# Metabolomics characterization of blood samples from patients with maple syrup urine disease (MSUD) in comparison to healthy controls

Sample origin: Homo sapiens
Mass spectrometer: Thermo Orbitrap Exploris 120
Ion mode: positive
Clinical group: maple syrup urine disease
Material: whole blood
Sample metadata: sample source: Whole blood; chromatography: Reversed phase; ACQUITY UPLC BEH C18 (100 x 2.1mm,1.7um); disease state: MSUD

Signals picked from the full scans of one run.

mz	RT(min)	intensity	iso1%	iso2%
664.505	0.48	2.8e5	-	-
359.828	0.48	2.6e5	-	-
662.509	0.48	2.5e5	-	-
257.233	0.48	2.5e5	-	-
476.661	0.48	2.5e5	-	-
343.854	0.48	2.5e5	-	-
210.971	0.48	2.4e5	-	-
408.673	0.48	2.3e5	-	-
161.128	0.48	2.3e5	-	-
560.575	0.48	2.2e5	-	-
542.651	0.48	2.2e5	-	-
724.462	0.48	2.2e5	-	-
454.695	0.48	2.2e5	-	-
708.487	0.48	2.1e5	-	-
636.505	0.48	2.0e5	-	-
690.515	0.48	1.8e5	-	-
622.528	0.48	1.8e5	-	-
224.027	0.48	1.8e5	-	-
582.541	0.48	1.8e5	-	-
181.962	0.49	1.5e6	-	-
174.124	0.49	7.5e5	-	-
480.608	0.49	6.2e5	-	-
420.652	0.49	5.4e5	-	-
470.668	0.49	5.4e5	-	-
422.649	0.49	4.1e5	-	-
494.585	0.49	3.5e5	-	-
476.613	0.49	3.3e5	-	-
482.605	0.49	3.2e5	-	-
312.774	0.49	3.1e5	-	-
350.715	0.49	2.5e5	-	-
466.631	0.49	2.2e5	-	-
638.502	0.49	2.2e5	-	-
620.531	0.49	1.9e5	-	-
568.517	0.49	1.4e5	-	-
284.137	0.49	1.2e6	-	-
165.967	0.49	1.1e6	-	-
478.611	0.49	6.6e5	-	-
548.596	0.49	3.4e5	-	-
418.655	0.49	3.3e5	-	-
165.988	0.49	3.0e5	-	-
712.436	0.49	2.1e5	-	-
379.803	0.49	2.0e5	-	-
323.882	0.49	2.0e5	-	-
556.538	0.49	1.9e5	-	-
195.977	0.50	1.4e6	-	-
208.973	0.50	1.4e6	-	-
275.866	0.50	6.6e5	-	-
241.008	0.50	6.2e5	-	-
231.938	0.50	4.9e5	-	-
302.988	0.50	4.2e5	-	-
388.704	0.50	3.6e5	-	-
298.918	0.50	3.5e5	-	-
496.582	0.50	3.5e5	-	-
192.999	0.50	3.4e5	-	-
464.634	0.50	3.0e5	-	-
323.843	0.50	2.9e5	-	-
287.014	0.50	2.6e5	-	-
552.544	0.50	2.6e5	-	-
536.569	0.50	2.5e5	-	-
554.540	0.50	2.4e5	-	-
166.951	0.50	2.4e5	-	-
395.778	0.50	2.3e5	-	-
183.960	0.50	2.0e5	-	-
239.920	0.50	1.9e5	-	-
492.587	0.50	1.8e5	-	-
316.769	0.50	1.7e5	-	-
246.181	0.50	1.5e6	15	-
175.119	0.50	1.5e6	-	-
140.068	0.50	1.4e6	-	-
185.960	0.50	7.3e5	-	-
283.889	0.50	6.0e5	-	-
188.176	0.50	5.6e5	-	-
180.003	0.50	5.6e5	-	-
193.983	0.50	5.4e5	-	-
280.947	0.50	5.2e5	-	-
321.845	0.50	5.1e5	-	-
252.163	0.50	4.8e5	-	-
247.912	0.50	4.7e5	-	-
305.871	0.50	4.5e5	-	-
309.058	0.50	4.4e5	-	-
277.864	0.50	3.2e5	-	-
372.851	0.50	3.2e5	-	-
370.853	0.50	3.2e5	-	-
230.943	0.50	3.0e5	-	-
346.740	0.50	2.8e5	-	-
229.155	0.50	2.7e5	-	-
267.915	0.50	2.6e5	-	-
430.809	0.50	2.6e5	-	-
420.673	0.50	2.6e5	-	-
335.822	0.50	2.5e5	-	-
255.894	0.50	2.5e5	-	-
381.801	0.50	2.4e5	-	-
197.975	0.50	2.0e5	-	-
471.747	0.50	1.9e5	-	-
282.905	0.50	1.8e5	-	-
282.944	0.50	1.8e5	-	-
307.868	0.50	1.8e5	-	-
436.647	0.50	1.7e5	-	-
455.734	0.50	1.6e5	-	-
397.775	0.50	1.6e5	-	-
423.732	0.50	1.6e5	-	-
318.719	0.51	1.7e6	-	-
188.825	0.51	1.7e6	-	-
322.714	0.51	1.6e6	-	-
209.957	0.51	1.5e6	-	-
334.693	0.51	1.3e6	-	-
470.579	0.51	1.3e6	-	-
468.582	0.51	1.3e6	-	-
123.594	0.51	1.2e6	-	-
264.755	0.51	1.2e6	-	-
246.784	0.51	1.2e6	-	-
169.058	0.51	1.2e6	-	-
394.649	0.51	1.1e6	-	-
163.978	0.51	1.1e6	-	-
245.954	0.51	1.0e6	-	-
244.787	0.51	1.0e6	-	-
335.861	0.51	1.0e6	-	-
246.917	0.51	9.5e5	-	-
396.646	0.51	9.3e5	-	-
304.743	0.51	9.1e5	-	-
319.887	0.51	8.5e5	-	-
410.623	0.51	8.5e5	-	-
472.576	0.51	8.4e5	-	-
243.183	0.51	8.3e5	-	-
171.017	0.51	8.3e5	-	-
452.608	0.51	7.3e5	-	-
188.139	0.51	7.0e5	-	-
296.921	0.51	6.9e5	-	-
544.512	0.51	6.7e5	-	-
167.022	0.51	6.7e5	-	-
412.621	0.51	6.6e5	-	-
486.553	0.51	6.6e5	-	-
392.652	0.51	6.5e5	-	-
170.092	0.51	6.4e5	-	-
484.556	0.51	6.4e5	-	-
337.858	0.51	5.5e5	-	-
340.685	0.51	5.4e5	-	-
248.781	0.51	5.0e5	-	-
349.799	0.51	5.0e5	-	-
306.740	0.51	4.8e5	-	-
302.746	0.51	4.8e5	-	-
398.644	0.51	4.8e5	-	-
378.675	0.51	4.8e5	-	-
393.819	0.51	4.7e5	-	-
466.585	0.51	4.6e5	-	-
98.996	0.51	4.4e5	-	-
542.515	0.51	4.4e5	-	-
189.135	0.51	4.4e5	-	-
83.022	0.51	4.4e5	-	-
546.509	0.51	4.2e5	-	-
203.932	0.51	4.2e5	-	-
324.711	0.51	4.2e5	-	-
488.551	0.51	4.1e5	-	-
105.104	0.51	4.0e5	-	-
414.618	0.51	4.0e5	-	-
408.626	0.51	4.0e5	-	-
351.796	0.51	3.9e5	-	-
190.823	0.51	3.7e5	-	-
259.892	0.51	3.6e5	-	-
344.743	0.51	3.6e5	-	-
411.791	0.51	3.5e5	-	-
409.793	0.51	3.4e5	-	-
474.574	0.51	3.2e5	-	-
263.926	0.51	3.2e5	-	-
333.825	0.51	3.1e5	-	-
450.611	0.51	3.1e5	-	-
560.486	0.51	3.1e5	-	-
467.752	0.51	3.1e5	-	-
285.887	0.51	3.0e5	-	-
354.879	0.51	3.0e5	-	-
269.909	0.51	3.0e5	-	-
618.444	0.51	2.9e5	-	-
436.634	0.51	2.9e5	-	-
409.755	0.51	2.8e5	-	-
376.678	0.51	2.8e5	-	-
306.787	0.51	2.8e5	-	-
356.877	0.51	2.7e5	-	-
620.442	0.51	2.7e5	-	-
362.714	0.51	2.7e5	-	-
266.753	0.51	2.7e5	-	-
142.048	0.51	2.5e5	-	-
336.949	0.51	2.3e5	-	-
324.758	0.51	2.3e5	-	-
281.931	0.51	2.3e5	-	-
229.980	0.51	2.2e5	-	-
604.468	0.51	2.2e5	-	-
211.955	0.51	2.1e5	-	-
425.729	0.51	2.1e5	-	-
438.631	0.51	1.9e5	-	-
407.758	0.51	1.7e5	-	-
328.769	0.51	1.7e5	-	-
418.676	0.51	1.7e5	-	-
483.687	0.51	1.6e5	-	-
404.699	0.51	1.4e5	-	-
257.003	0.51	1.4e5	-	-
471.707	0.51	1.2e5	-	-
279.048	0.51	1.7e6	10	-
261.928	0.51	1.5e6	-	-
170.854	0.51	9.6e5	-	-
454.605	0.51	7.9e5	-	-
